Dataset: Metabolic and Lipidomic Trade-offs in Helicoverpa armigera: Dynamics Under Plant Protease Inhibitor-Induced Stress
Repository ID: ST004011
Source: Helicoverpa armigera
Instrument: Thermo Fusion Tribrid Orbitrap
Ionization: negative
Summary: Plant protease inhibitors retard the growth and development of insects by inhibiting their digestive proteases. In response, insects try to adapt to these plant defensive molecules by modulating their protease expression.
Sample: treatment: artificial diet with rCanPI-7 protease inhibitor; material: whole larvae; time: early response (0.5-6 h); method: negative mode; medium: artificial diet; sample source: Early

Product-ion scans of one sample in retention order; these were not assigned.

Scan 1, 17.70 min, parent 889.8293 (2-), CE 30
> 112.9855[999]
> 148.8140[248]
> 148.8230[266]
> 148.8314[620]
> 148.8407[432]
> 148.8493[245]
> 180.9731[323]
> 248.9603[589]
> 316.9490[398]
> 384.9366[243]

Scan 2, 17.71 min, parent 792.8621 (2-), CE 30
> 112.9854[364]
> 180.9729[204]
> 248.9604[999]
> 316.9477[716]
> 384.9353[240]
> 452.9222[73]
> 520.9110[33]

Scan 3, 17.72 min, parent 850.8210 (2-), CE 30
> 112.9854[283]
> 173.4848[332]
> 180.9725[111]
> 238.9315[845]
> 248.9604[344]
> 306.9191[999]
> 316.9485[263]
> 374.9062[543]
> 384.9346[106]
> 442.8944[259]

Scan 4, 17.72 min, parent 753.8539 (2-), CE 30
> 112.9854[999]
> 173.4878[647]
> 180.9724[191]
> 238.9315[505]
> 248.9602[930]
> 306.9188[380]
> 316.9475[490]
> 374.9062[305]
> 384.9345[165]
> 442.8938[207]

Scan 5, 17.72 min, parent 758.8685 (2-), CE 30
> 112.9853[807]
> 173.4820[96]
> 173.4915[210]
> 180.9727[242]
> 248.9603[999]
> 316.9477[690]
> 384.9354[353]
> 452.9218[174]
> 520.9105[75]
> 662.1348[50]

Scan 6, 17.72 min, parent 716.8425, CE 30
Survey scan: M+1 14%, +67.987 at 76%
> 102.9563[84]
> 104.9536[509]
> 112.9854[477]
> 172.9413[269]
> 180.9726[190]
> 238.9315[139]
> 240.9283[999]
> 248.9604[363]
> 308.9160[353]
> 500.4237[63]

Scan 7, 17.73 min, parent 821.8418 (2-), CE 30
> 112.9854[999]
> 173.4822[341]
> 173.4920[529]
> 180.9732[245]
> 238.9318[232]
> 248.9607[689]
> 306.9197[404]
> 316.9472[549]
> 374.9084[285]
> 384.9351[261]

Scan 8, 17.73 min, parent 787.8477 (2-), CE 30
> 112.9853[999]
> 173.4822[372]
> 173.4918[664]
> 180.9728[238]
> 238.9317[299]
> 248.9604[839]
> 306.9194[576]
> 316.9485[441]
> 374.9063[259]
> 442.8932[244]

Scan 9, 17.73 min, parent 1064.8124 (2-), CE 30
> 112.9855[527]
> 173.4842[999]
> 173.4937[465]
> 180.9727[173]
> 248.9602[692]
> 316.9482[709]
> 384.9335[561]
> 452.9229[295]
> 588.9008[129]
> 1086.9585[170]

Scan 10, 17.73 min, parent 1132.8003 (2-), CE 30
> 112.9856[550]
> 173.4899[999]
> 248.9610[431]
> 316.9489[453]
> 384.9344[340]
> 407.5612[201]
> 420.3095[177]
> 520.9117[206]
> 696.8333[178]
> 1400.6631[206]

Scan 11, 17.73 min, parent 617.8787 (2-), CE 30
> 102.9567[367]
> 112.9854[999]
> 148.8369[185]
> 173.4891[185]
> 180.9727[309]
> 238.9313[567]
> 248.9602[787]
> 306.9188[493]
> 316.9476[406]
> 374.9074[174]

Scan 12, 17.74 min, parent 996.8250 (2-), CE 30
> 112.9853[599]
> 173.4846[389]
> 173.4937[116]
> 180.9731[162]
> 248.9604[898]
> 316.9475[999]
> 384.9347[569]
> 452.9229[274]
> 520.9101[141]
> 1046.3636[102]

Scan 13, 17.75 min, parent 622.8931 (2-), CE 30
> 112.9853[899]
> 173.4861[102]
> 180.9728[362]
> 248.9603[999]
> 316.9475[542]
> 384.9350[158]
> 452.9219[73]
> 586.6896[21]

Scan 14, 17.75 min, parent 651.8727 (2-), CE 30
> 102.9566[285]
> 112.9854[999]
> 170.9444[123]
> 180.9727[370]
> 238.9315[657]
> 248.9605[965]
> 306.9188[606]
> 316.9478[504]
> 374.9066[236]
> 384.9367[130]

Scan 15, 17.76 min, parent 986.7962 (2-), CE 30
> 112.9851[372]
> 173.4827[804]
> 173.4924[999]
> 238.9313[426]
> 248.9597[769]
> 306.9191[958]
> 316.9478[365]
> 374.9058[385]
> 442.8945[309]
> 1487.7327[200]

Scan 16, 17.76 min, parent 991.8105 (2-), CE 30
> 112.9854[999]
> 173.4827[524]
> 173.4920[846]
> 180.9724[237]
> 248.9599[847]
> 284.7601[232]
> 316.9479[460]
> 407.3625[249]
> 1181.2554[275]
> 1552.2137[248]

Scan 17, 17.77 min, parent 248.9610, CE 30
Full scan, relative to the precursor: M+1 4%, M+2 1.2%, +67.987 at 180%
> 112.9853[999]

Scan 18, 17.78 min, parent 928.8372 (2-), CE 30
> 112.9853[328]
> 173.4830[89]
> 173.4923[71]
> 180.9728[193]
> 248.9603[946]
> 316.9476[999]
> 384.9346[533]
> 452.9229[254]
> 520.9101[74]
> 1696.4374[41]

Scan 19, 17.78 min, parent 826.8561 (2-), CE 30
> 112.9854[984]
> 173.4886[540]
> 180.9724[241]
> 248.9603[999]
> 279.2325[567]
> 316.9475[774]
> 384.9354[434]
> 452.9229[255]
> 588.8962[107]
> 766.5392[149]

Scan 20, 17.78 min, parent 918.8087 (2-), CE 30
> 112.9853[297]
> 173.4824[211]
> 173.4916[458]
> 238.9320[576]
> 248.9605[354]
> 306.9195[999]
> 316.9479[371]
> 374.9059[648]
> 384.9358[140]
> 442.8929[270]

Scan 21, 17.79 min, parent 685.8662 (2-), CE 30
> 102.9564[190]
> 112.9854[999]
> 173.4869[557]
> 180.9726[325]
> 238.9317[586]
> 248.9603[968]
> 306.9191[498]
> 316.9479[387]
> 374.9054[334]
> 442.8937[152]

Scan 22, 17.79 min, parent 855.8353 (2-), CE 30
> 112.9855[999]
> 173.4839[398]
> 173.4927[195]
> 180.9724[213]
> 238.9313[285]
> 248.9607[948]
> 306.9192[281]
> 316.9476[474]
> 374.9064[369]
> 442.8956[204]

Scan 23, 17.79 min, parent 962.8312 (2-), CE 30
> 112.9853[999]
> 173.4820[400]
> 173.4914[829]
> 180.9727[391]
> 248.9603[942]
> 316.9474[428]
> 384.9345[246]
> 405.9578[146]
> 452.9233[236]
> 520.9105[221]

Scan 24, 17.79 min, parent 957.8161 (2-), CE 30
> 112.9854[999]
> 148.7987[241]
> 148.8143[278]
> 148.8232[336]
> 148.8308[742]
> 148.8397[463]
> 148.8478[336]
> 173.4918[376]
> 248.9598[627]
> 316.9475[405]

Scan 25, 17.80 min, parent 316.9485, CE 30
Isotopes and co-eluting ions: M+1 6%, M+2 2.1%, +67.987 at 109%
> 112.9850[999]

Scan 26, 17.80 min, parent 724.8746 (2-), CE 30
> 112.9854[385]
> 180.9728[269]
> 248.9603[999]
> 316.9476[580]
> 384.9351[144]
> 452.9221[37]

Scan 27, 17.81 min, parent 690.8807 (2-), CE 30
> 112.9854[822]
> 173.4883[169]
> 180.9727[296]
> 248.9603[999]
> 316.9477[708]
> 316.9691[34]
> 384.9349[277]
> 452.9225[88]
> 520.9081[42]
> 1249.9884[23]

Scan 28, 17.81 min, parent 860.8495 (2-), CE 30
> 112.9853[328]
> 173.4823[42]
> 173.4922[47]
> 180.9727[195]
> 248.9604[999]
> 316.9477[871]
> 384.9350[321]
> 452.9230[142]
> 520.9092[44]
> 588.8976[28]

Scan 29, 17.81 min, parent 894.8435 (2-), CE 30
> 112.9854[999]
> 173.4842[247]
> 180.9732[253]
> 248.9605[996]
> 316.9479[639]
> 384.9353[317]
> 408.0580[99]
> 452.9227[320]
> 520.9109[144]
> 588.8997[78]

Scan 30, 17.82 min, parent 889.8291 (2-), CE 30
> 112.9854[999]
> 173.4827[380]
> 173.4922[582]
> 180.9728[308]
> 248.9611[661]
> 306.9194[267]
> 316.9478[289]
> 384.9347[197]
> 452.9231[142]
> 1004.5834[142]

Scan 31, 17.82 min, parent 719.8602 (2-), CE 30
> 102.9568[254]
> 112.9853[999]
> 173.4910[391]
> 180.9731[308]
> 238.9312[530]
> 248.9603[767]
> 306.9183[490]
> 316.9474[427]
> 374.9079[240]
> 442.8959[246]

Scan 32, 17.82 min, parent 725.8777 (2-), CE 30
> 112.9854[619]
> 173.4853[179]
> 180.9727[330]
> 248.9602[999]
> 249.9636[411]
> 316.9477[535]
> 317.9511[263]
> 384.9342[164]
> 385.9388[67]
> 452.9223[65]

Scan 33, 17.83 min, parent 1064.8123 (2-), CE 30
> 112.9854[808]
> 173.4831[427]
> 173.4925[376]
> 180.9726[242]
> 248.9602[880]
> 316.9476[999]
> 384.9348[630]
> 452.9222[300]
> 520.9092[178]
> 1728.3784[152]

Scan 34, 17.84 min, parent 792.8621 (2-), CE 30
> 112.9854[365]
> 173.4893[56]
> 180.9729[205]
> 248.9603[999]
> 316.9476[710]
> 384.9350[252]
> 452.9225[71]
> 520.9088[21]

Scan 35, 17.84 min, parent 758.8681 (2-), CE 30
> 112.9854[950]
> 173.4861[166]
> 180.9729[297]
> 248.9604[999]
> 316.9475[815]
> 384.9354[441]
> 407.4282[42]
> 452.9221[199]
> 520.9094[114]
> 588.8973[54]

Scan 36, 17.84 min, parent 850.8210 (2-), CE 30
> 102.9565[125]
> 112.9850[259]
> 173.4877[854]
> 238.9316[617]
> 248.9605[394]
> 306.9189[999]
> 316.9474[245]
> 374.9060[490]
> 384.9355[154]
> 442.8946[200]

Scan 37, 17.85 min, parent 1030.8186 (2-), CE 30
> 112.9853[929]
> 173.4852[306]
> 173.4930[177]
> 180.9727[307]
> 248.9600[999]
> 316.9478[573]
> 384.9361[256]
> 409.7580[158]
> 473.9896[158]
> 1127.4250[151]

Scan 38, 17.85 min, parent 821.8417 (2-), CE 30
> 112.9854[999]
> 173.4899[910]
> 180.9725[290]
> 238.9311[252]
> 248.9606[756]
> 306.9189[452]
> 316.9476[465]
> 374.9053[265]
> 442.8947[279]
> 452.9214[226]

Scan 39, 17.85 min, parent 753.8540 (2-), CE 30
> 112.9854[824]
> 173.4876[999]
> 180.9727[335]
> 238.9312[390]
> 248.9603[862]
> 306.9190[529]
> 316.9471[402]
> 374.9059[227]
> 442.8940[196]
> 510.8814[140]

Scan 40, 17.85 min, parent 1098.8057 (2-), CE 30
> 93.9571[133]
> 112.9853[999]
> 115.1580[134]
> 173.4825[353]
> 173.4917[704]
> 180.9730[248]
> 248.9608[670]
> 316.9478[274]
> 657.2263[146]
> 1707.1528[152]

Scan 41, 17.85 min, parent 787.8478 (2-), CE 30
> 112.9854[999]
> 148.8319[467]
> 148.8404[252]
> 173.4861[281]
> 180.9725[320]
> 238.9310[394]
> 248.9603[807]
> 306.9190[492]
> 316.9469[566]
> 374.9070[263]

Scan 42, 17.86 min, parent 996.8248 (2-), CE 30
> 112.9853[539]
> 173.4822[188]
> 173.4916[387]
> 180.9729[269]
> 248.9604[921]
> 316.9473[999]
> 384.9351[514]
> 452.9227[410]
> 520.9089[217]
> 588.8984[102]

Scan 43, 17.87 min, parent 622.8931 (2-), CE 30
> 112.9854[859]
> 173.4846[40]
> 180.9727[320]
> 248.9603[999]
> 316.9477[535]
> 316.9689[22]
> 384.9354[169]
> 452.9227[63]

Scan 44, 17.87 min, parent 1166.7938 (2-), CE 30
> 112.9853[999]
> 172.5725[202]
> 173.4858[682]
> 248.9601[639]
> 316.9471[463]
> 409.4663[244]
> 547.2979[222]
> 826.0638[232]
> 1012.7394[253]
> 1038.4647[229]

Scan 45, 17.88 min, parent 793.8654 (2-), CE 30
> 112.9854[609]
> 173.4884[215]
> 180.9726[270]
> 248.9603[999]
> 249.9641[297]
> 316.9477[699]
> 317.9516[294]
> 384.9350[260]
> 385.9391[156]
> 452.9227[103]

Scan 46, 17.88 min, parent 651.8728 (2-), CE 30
> 102.9566[287]
> 112.9854[999]
> 173.4814[149]
> 173.4904[656]
> 180.9726[250]
> 238.9315[536]
> 248.9601[868]
> 306.9189[547]
> 316.9475[466]
> 374.9072[214]

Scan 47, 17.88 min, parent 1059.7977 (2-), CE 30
> 112.9853[437]
> 173.4821[507]
> 173.4917[999]
> 248.9605[329]
> 405.9886[185]
> 503.5829[151]
> 852.0856[151]
> 1292.4592[201]
> 1696.5295[152]
> 1723.4119[170]

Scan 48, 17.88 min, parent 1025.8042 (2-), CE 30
> 112.9852[829]
> 148.8076[330]
> 148.8153[389]
> 148.8246[547]
> 148.8341[999]
> 148.8433[466]
> 148.8519[382]
> 173.4894[609]
> 180.9727[408]
> 248.9601[667]

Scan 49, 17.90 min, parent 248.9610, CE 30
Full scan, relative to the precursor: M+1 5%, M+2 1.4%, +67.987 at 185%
> 112.9852[999]

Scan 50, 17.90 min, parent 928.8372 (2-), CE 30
> 112.9854[449]
> 173.4823[49]
> 173.4913[150]
> 180.9729[196]
> 248.9602[999]
> 316.9474[949]
> 384.9350[557]
> 452.9228[213]
> 520.9108[70]
> 588.8965[57]

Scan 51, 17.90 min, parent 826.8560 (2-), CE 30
> 112.9854[777]
> 173.4907[148]
> 180.9727[309]
> 248.9604[999]
> 279.2329[295]
> 316.9475[657]
> 384.9352[344]
> 452.9234[296]
> 520.9109[123]
> 766.5398[94]

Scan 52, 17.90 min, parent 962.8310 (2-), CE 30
> 112.9854[999]
> 173.4911[438]
> 180.9731[253]
> 248.9603[880]
> 316.9474[571]
> 384.9361[250]
> 406.8659[94]
> 452.9224[170]
> 520.9089[179]
> 1668.1779[103]

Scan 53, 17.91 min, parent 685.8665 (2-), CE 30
> 102.9567[310]
> 112.9854[999]
> 173.4885[857]
> 180.9729[335]
> 238.9313[545]
> 248.9601[993]
> 306.9186[496]
> 316.9475[574]
> 374.9070[322]
> 384.9368[260]

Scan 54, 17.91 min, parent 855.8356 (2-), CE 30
> 112.9853[832]
> 173.4825[657]
> 173.4921[999]
> 180.9725[553]
> 238.9312[271]
> 248.9601[930]
> 306.9183[272]
> 316.9472[528]
> 406.0126[203]
> 442.8943[260]

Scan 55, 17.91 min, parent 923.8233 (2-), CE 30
> 112.9854[999]
> 124.3004[171]
> 155.7600[177]
> 173.4895[811]
> 238.9318[219]
> 248.9598[728]
> 316.9478[213]
> 409.8976[175]
> 464.2226[173]
> 732.6243[193]

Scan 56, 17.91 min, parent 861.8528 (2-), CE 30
> 112.9854[799]
> 148.8317[289]
> 148.8409[183]
> 173.4856[197]
> 180.9727[352]
> 248.9604[999]
> 249.9637[302]
> 316.9479[793]
> 317.9513[389]
> 384.9349[408]

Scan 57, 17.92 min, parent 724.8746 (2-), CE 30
> 112.9854[405]
> 173.4859[25]
> 180.9728[267]
> 248.9603[999]
> 316.9476[570]
> 384.9351[161]
> 452.9221[40]

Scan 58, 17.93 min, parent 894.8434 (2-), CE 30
> 112.9854[975]
> 113.2880[71]
> 173.4878[492]
> 180.9726[259]
> 248.9603[999]
> 316.9476[568]
> 384.9346[290]
> 452.9222[336]
> 520.9118[161]
> 646.4121[80]

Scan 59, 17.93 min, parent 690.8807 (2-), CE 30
> 112.9854[820]
> 173.4834[54]
> 173.4926[26]
> 180.9728[282]
> 248.9603[999]
> 316.9476[655]
> 384.9349[292]
> 418.8295[31]
> 452.9228[136]
> 520.9085[39]

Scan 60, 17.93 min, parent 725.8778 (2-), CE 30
> 112.9854[643]
> 173.4849[207]
> 180.9728[244]
> 181.9759[58]
> 248.9603[999]
> 249.9638[374]
> 316.9476[548]
> 317.9511[255]
> 384.9348[133]
> 385.9387[86]

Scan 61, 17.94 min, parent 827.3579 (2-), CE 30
> 112.9854[869]
> 173.4833[126]
> 173.4930[103]
> 180.9729[313]
> 248.9604[999]
> 316.9476[756]
> 384.9351[379]
> 452.9227[269]
> 520.9105[151]
> 588.8989[81]

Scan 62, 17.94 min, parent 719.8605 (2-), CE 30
> 102.9563[223]
> 112.9855[999]
> 173.4866[857]
> 180.9727[300]
> 238.9321[410]
> 248.9603[837]
> 306.9185[642]
> 316.9478[497]
> 374.9063[394]
> 442.8934[182]

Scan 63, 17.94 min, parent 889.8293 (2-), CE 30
> 84.6233[177]
> 112.2523[175]
> 112.9854[999]
> 173.4827[429]
> 173.4921[744]
> 176.9559[181]
> 180.9723[558]
> 238.9308[236]
> 248.9604[724]
> 316.9475[559]

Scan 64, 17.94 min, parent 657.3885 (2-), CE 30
> 112.9853[655]
> 173.4861[25]
> 180.9728[296]
> 248.9603[999]
> 316.9477[424]
> 384.9353[76]
> 452.9222[21]

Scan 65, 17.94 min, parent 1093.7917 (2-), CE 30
> 112.9855[999]
> 148.8110[307]
> 148.8194[642]
> 148.8274[764]
> 148.8369[830]
> 148.8451[550]
> 148.8531[358]
> 173.4884[825]
> 248.9612[350]
> 407.6246[262]

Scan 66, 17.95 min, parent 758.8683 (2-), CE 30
> 112.9854[866]
> 173.4908[160]
> 180.9729[361]
> 248.9603[999]
> 316.9477[678]
> 384.9351[332]
> 418.8305[55]
> 452.9236[237]
> 520.9094[92]
> 588.8973[49]

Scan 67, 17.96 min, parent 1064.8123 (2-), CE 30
> 112.9855[974]
> 173.4865[519]
> 180.9726[209]
> 248.9604[999]
> 316.9476[732]
> 384.9347[601]
> 452.9238[287]
> 482.3220[105]
> 520.9113[206]
> 1102.5457[115]

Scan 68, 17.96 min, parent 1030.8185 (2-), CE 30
> 112.9854[999]
> 173.4821[383]
> 173.4916[828]
> 180.9726[205]
> 248.9602[810]
> 269.5035[125]
> 316.9476[367]
> 384.9354[193]
> 520.9110[127]
> 1306.3552[115]

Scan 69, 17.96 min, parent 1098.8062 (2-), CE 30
> 112.9853[652]
> 173.4860[999]
> 180.9724[225]
> 248.9602[467]
> 316.9478[270]
> 622.2334[155]
> 1612.0604[146]
> 1692.5125[159]
> 1998.0133[169]
> 1999.2274[212]

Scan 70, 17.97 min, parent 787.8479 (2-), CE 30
> 102.9564[198]
> 112.9854[763]
> 173.4868[999]
> 180.9726[324]
> 238.9311[193]
> 248.9606[789]
> 306.9189[306]
> 316.9474[435]
> 374.9067[309]
> 384.9359[196]

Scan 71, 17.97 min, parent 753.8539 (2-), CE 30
> 102.9566[215]
> 112.9854[999]
> 173.4847[228]
> 180.9725[339]
> 238.9313[449]
> 248.9604[877]
> 306.9190[427]
> 316.9477[459]
> 374.9062[348]
> 442.8935[260]

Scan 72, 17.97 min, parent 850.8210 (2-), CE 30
> 102.9565[112]
> 112.9854[139]
> 173.4812[126]
> 173.4903[717]
> 238.9315[584]
> 248.9601[179]
> 306.9191[999]
> 316.9476[113]
> 374.9067[270]
> 864.8180[95]

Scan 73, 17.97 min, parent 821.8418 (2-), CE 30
> 112.9854[999]
> 173.4829[477]
> 173.4924[567]
> 180.9725[260]
> 238.9314[238]
> 248.9604[743]
> 306.9186[273]
> 316.9474[421]
> 374.9061[297]
> 442.8943[240]

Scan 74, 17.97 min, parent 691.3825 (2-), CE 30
> 112.9854[823]
> 148.8301[63]
> 173.4901[46]
> 180.9727[296]
> 248.9603[999]
> 249.9640[47]
> 316.9476[596]
> 384.9353[257]
> 452.9227[94]
> 520.9084[43]

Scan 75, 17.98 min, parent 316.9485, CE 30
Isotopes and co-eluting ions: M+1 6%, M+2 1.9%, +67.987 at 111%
> 112.9849[999]

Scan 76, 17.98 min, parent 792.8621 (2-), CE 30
> 112.9854[368]
> 173.4822[22]
> 173.4917[35]
> 180.9728[199]
> 248.9603[999]
> 316.9476[724]
> 384.9349[238]
> 452.9224[81]
> 520.9103[35]

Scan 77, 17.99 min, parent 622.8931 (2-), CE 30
> 112.9854[828]
> 173.4873[149]
> 180.9729[313]
> 248.9604[999]
> 316.9476[543]
> 316.9688[25]
> 350.8430[51]
> 384.9351[197]
> 418.8290[55]
> 452.9216[77]

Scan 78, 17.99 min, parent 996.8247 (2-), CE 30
> 112.9854[577]
> 173.4834[174]
> 173.4930[129]
> 180.9730[236]
> 248.9602[999]
> 316.9476[850]
> 384.9352[509]
> 452.9224[298]
> 520.9097[107]
> 588.8976[98]

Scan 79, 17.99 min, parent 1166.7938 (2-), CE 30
> 112.9854[682]
> 173.4873[999]
> 180.9725[206]
> 248.9599[390]
> 316.9473[285]
> 346.5710[139]
> 391.8285[139]
> 892.0139[156]
> 899.0406[143]
> 1390.2620[139]

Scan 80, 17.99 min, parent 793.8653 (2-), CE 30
> 112.9855[753]
> 173.4833[130]
> 180.9729[259]
> 248.9603[999]
> 249.9640[299]
> 316.9479[688]
> 317.9510[257]
> 384.9356[277]
> 385.9383[119]
> 452.9219[112]

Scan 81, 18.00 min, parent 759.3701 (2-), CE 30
> 112.9854[978]
> 173.4863[76]
> 180.9729[357]
> 248.9603[999]
> 249.9634[34]
> 316.9475[785]
> 317.9512[39]
> 384.9350[386]
> 452.9224[220]
> 520.9108[108]

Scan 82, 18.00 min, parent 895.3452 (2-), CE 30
> 112.9854[999]
> 173.4822[168]
> 173.4916[328]
> 180.9731[317]
> 248.9604[836]
> 316.9478[673]
> 384.9353[378]
> 452.9231[262]
> 520.9102[120]
> 588.8956[61]

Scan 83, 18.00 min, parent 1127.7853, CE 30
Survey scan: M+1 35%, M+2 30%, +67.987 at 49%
> 93.0071[271]
> 103.8590[262]
> 112.9855[999]
> 195.8676[247]
> 248.9608[627]
> 372.8248[288]
> 746.2716[267]
> 957.4526[298]
